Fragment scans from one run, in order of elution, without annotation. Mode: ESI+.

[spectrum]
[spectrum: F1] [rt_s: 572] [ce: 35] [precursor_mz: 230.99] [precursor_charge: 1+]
#m/e	Rel. Int.
213.03	100
157.16	90
175.19	55
156.03	50
185.29	44
184.31	43
115.38	39
174.00	36
160.82	34
203.23	26
196.12	26
140.09	25
189.33	24
116.01	16
194.12	15
195.00	14
148.25	12
199.26	12

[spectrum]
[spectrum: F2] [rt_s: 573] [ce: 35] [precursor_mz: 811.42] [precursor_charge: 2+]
#m/e	Rel. Int.
736.55	100
680.01	68
666.08	22
1164.42	21
737.56	17
680.90	17
788.07	16
723.07	13
1165.48	11
722.37	10
1221.42	9
1065.48	9
793.19	9
1222.49	8
727.64	7
1066.46	6
994.39	5
794.03	4

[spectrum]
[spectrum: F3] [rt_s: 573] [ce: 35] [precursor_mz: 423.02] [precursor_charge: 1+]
#m/e	Rel. Int.
405.01	100
348.11	56
330.08	29
231.12	22
386.99	12
331.14	11
379.14	9
302.14	8
327.18	7
261.36	6
274.71	6
255.17	5
232.89	5
335.16	5
264.09	5
145.00	4
377.21	4
318.79	4

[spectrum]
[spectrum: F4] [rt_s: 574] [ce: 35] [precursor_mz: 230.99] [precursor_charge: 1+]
#m/e	Rel. Int.
213.18	100
175.20	53
158.65	39
212.07	35
170.84	33
148.03	32
200.17	30
184.55	29
116.31	27
127.35	23
214.20	23
113.38	16
111.15	15
70.61	13
129.31	13
217.03	9
115.26	8
157.44	8

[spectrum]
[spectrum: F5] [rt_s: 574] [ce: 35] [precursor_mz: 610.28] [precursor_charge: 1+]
#m/e	Rel. Int.
397.21	100
448.22	98
449.18	24
577.19	21
398.23	21
195.16	18
436.10	14
365.19	14
368.17	12
236.12	9
578.29	7
366.25	4
592.23	3
591.18	3
434.26	3
437.23	3
174.22	3
224.26	3

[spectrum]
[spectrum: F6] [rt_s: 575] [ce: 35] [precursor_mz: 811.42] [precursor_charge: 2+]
#m/e	Rel. Int.
736.53	100
680.03	69
1164.42	19
737.55	15
1165.45	14
666.53	12
680.89	12
665.79	12
788.47	12
723.06	10
1221.54	10
1065.44	10
787.80	10
722.34	10
1222.49	8
727.55	7
793.06	7
793.95	6

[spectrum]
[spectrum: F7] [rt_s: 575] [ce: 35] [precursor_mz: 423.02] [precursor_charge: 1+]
#m/e	Rel. Int.
404.94	100
348.14	62
376.92	24
230.96	24
330.10	22
316.95	15
394.65	15
327.22	11
212.87	11
233.23	10
290.16	8
387.14	8
333.00	7
256.85	7
379.09	7
178.86	6
312.42	6
175.22	5

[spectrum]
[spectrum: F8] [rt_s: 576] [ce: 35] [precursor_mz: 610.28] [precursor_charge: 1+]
#m/e	Rel. Int.
397.20	100
448.20	94
577.22	24
398.22	23
449.23	22
195.15	16
365.22	14
436.14	13
368.15	10
236.16	10
578.26	8
366.19	5
434.19	3
224.20	3
174.18	3
192.15	3
592.21	3
591.16	3

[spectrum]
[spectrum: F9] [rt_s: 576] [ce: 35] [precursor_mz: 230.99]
#m/e	Rel. Int.
213.31	100
157.14	33
158.14	30
194.14	27
212.42	22
214.11	19
160.12	19
196.09	18
116.00	17
199.24	16
167.00	15
86.11	12
200.32	12
143.27	11
231.10	10
185.14	10
115.30	10
95.17	9

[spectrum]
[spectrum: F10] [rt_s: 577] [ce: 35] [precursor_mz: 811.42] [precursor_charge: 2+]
#m/e	Rel. Int.
736.66	100
680.17	66
737.47	22
666.17	22
1165.47	20
722.78	18
680.98	17
1164.56	17
1222.40	12
788.18	9
1066.42	9
1221.44	7
1166.46	7
723.57	7
1065.40	6
727.76	5
788.85	5
793.18	4

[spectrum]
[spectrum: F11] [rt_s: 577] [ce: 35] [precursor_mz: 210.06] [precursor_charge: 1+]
#m/e	Rel. Int.
192.91	100
174.94	7

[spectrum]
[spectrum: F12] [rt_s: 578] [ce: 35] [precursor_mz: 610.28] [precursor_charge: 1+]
#m/e	Rel. Int.
397.21	100
448.17	100
577.21	26
398.25	22
449.17	22
195.12	18
365.20	14
436.09	13
368.24	13
236.14	9
578.23	7
366.30	5
174.23	4
434.17	4
592.26	3
591.36	3
224.21	3
336.22	2

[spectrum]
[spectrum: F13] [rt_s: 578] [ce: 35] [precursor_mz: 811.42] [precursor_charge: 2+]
#m/e	Rel. Int.
736.59	100
680.47	39
679.81	35
666.09	21
1164.49	19
722.59	17
1165.54	16
737.41	15
788.59	10
1222.56	9
1065.42	9
793.23	9
1221.50	8
787.82	7
1066.40	6
728.08	6
666.91	6
994.39	6

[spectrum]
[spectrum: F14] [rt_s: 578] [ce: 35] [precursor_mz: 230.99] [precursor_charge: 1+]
#m/e	Rel. Int.
221.74	100
212.11	66
213.19	60
158.50	51
195.25	36
157.29	32
199.77	32
171.20	26
161.11	24
115.38	23
114.07	22
186.80	21
203.20	20
152.80	18
150.30	18
181.98	17
188.31	17
216.05	17

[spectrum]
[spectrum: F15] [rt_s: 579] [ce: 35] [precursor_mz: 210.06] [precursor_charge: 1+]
#m/e	Rel. Int.
192.95	100
175.02	7

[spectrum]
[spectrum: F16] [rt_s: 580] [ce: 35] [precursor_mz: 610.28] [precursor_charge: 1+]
#m/e	Rel. Int.
448.19	100
397.21	100
398.23	25
449.19	24
577.22	21
195.12	16
365.21	15
436.11	13
236.16	10
578.34	10
368.24	10
366.26	5
434.17	3
224.16	3
348.15	3
337.23	3
369.30	3
174.15	3

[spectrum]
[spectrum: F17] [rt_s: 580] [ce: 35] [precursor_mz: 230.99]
#m/e	Rel. Int.
213.05	100
214.29	74
185.29	32
203.27	20
212.16	20
166.00	14
159.05	13
187.20	11
202.19	9
195.50	8
194.86	8
189.29	8
113.19	7
184.09	7
137.04	6
196.20	6
142.93	6
114.16	5

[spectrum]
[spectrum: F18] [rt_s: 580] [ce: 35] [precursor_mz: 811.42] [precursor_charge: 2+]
#m/e	Rel. Int.
736.59	100
680.47	49
679.72	28
666.14	23
1164.49	21
737.43	17
722.66	16
788.13	15
1165.46	14
1221.54	10
1065.45	8
1222.54	8
1066.54	6
994.37	6
727.70	6
666.93	5
793.12	5
1166.48	5

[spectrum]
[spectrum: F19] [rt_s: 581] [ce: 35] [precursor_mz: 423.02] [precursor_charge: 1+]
#m/e	Rel. Int.
405.04	100
348.08	55
319.96	12
330.06	10
360.96	8
343.23	7
378.53	7
326.26	7
230.98	5
331.12	5
245.06	5
310.41	5
332.97	4
187.15	4
318.98	4
274.47	4
355.14	4
316.82	3

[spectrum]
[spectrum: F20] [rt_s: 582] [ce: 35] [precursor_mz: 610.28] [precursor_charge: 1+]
#m/e	Rel. Int.
448.17	100
397.22	94
398.27	23
449.21	21
577.21	21
195.10	16
365.20	14
436.11	12
368.20	11
236.21	10
578.37	8
366.27	4
224.08	3
174.13	3
592.30	2
192.25	2
336.25	2
369.34	2

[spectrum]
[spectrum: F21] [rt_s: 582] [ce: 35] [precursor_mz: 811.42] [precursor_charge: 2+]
#m/e	Rel. Int.
736.60	100
680.38	41
679.75	28
666.03	18
1164.49	17
788.12	16
737.40	15
1165.54	15
723.28	13
1065.45	11
681.06	10
1221.42	10
1222.50	9
722.52	9
727.86	7
793.04	7
1066.49	6
666.95	5

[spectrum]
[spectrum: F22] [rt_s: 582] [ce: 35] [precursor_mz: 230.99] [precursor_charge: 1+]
#m/e	Rel. Int.
212.39	100
213.25	57
157.30	52
185.23	45
186.93	29
199.99	24
189.12	24
171.37	24
221.63	22
199.22	22
156.24	22
182.06	18
202.98	15
183.13	14
99.38	13
159.16	9
175.11	9
202.09	8

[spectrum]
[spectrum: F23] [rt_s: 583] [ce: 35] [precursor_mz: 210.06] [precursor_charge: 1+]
#m/e	Rel. Int.
192.94	100
175.05	6

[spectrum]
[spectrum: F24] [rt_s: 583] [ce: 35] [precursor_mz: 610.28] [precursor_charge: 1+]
#m/e	Rel. Int.
448.18	100
397.25	95
577.25	23
398.29	22
449.29	19
195.11	18
365.16	14
436.05	13
236.13	10
368.35	9
578.35	7
366.28	5
174.28	3
336.27	3
592.21	3
434.16	3
224.20	2
380.33	2

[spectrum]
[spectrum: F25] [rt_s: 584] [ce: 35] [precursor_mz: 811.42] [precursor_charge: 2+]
#m/e	Rel. Int.
736.57	100
680.08	64
737.37	25
666.12	24
1165.41	17
788.32	16
722.66	15
1164.48	15
681.01	12
1222.49	9
1221.47	9
1066.39	7
1166.50	7
667.05	6
727.68	6
794.06	5
793.09	5
1065.35	5

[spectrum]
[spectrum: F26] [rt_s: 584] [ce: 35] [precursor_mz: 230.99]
#m/e	Rel. Int.
213.19	100
186.98	92
185.02	84
212.14	82
194.26	55
196.05	53
195.43	52
214.14	47
147.33	43
82.20	41
166.19	37
104.13	33
202.27	33
167.90	31
115.19	30
184.23	29
127.20	29
200.16	28

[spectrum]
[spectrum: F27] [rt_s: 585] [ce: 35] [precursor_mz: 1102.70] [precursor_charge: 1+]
#m/e	Rel. Int.
666.30	100
665.22	85
1084.47	35
1044.40	32
648.28	26
647.30	22
486.25	21
608.32	18
892.40	17
485.34	10
339.12	8
607.34	8
893.18	8
971.17	7
505.20	7
340.24	6
487.27	6
504.19	5

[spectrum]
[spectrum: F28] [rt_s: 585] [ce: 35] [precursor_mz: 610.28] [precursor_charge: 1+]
#m/e	Rel. Int.
448.21	100
397.22	98
398.22	23
577.21	23
449.29	22
195.12	17
365.19	15
436.10	13
368.15	10
236.23	10
578.19	9
366.20	5
434.20	4
174.11	3
591.24	3
348.24	2
224.29	2
592.26	2

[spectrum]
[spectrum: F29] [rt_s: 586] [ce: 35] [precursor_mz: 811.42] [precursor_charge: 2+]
#m/e	Rel. Int.
680.03	100
737.00	92
736.27	83
1164.48	28
788.08	24
1165.51	22
666.50	22
665.80	18
680.98	17
1221.42	16
722.39	15
723.05	15
1222.49	13
1065.36	11
793.46	10
1066.42	9
727.49	7
994.33	7

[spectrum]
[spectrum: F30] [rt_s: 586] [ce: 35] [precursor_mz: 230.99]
#m/e	Rel. Int.
212.09	100
212.93	62
185.14	58
131.26	33
224.36	29
155.11	27
199.58	26
214.00	15
125.11	15
156.99	14
189.23	14
200.28	13
195.33	12
129.67	11
183.00	11
142.24	11
187.20	9
202.96	9

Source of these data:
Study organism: Spinacia oleracea
Instrument: LTQ-FT (Thermo Fisher Scientific)
Sample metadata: organism: Spinacia oleracea; treatment: normal film; tissue: leaf; cultivar: Kanaji
Repository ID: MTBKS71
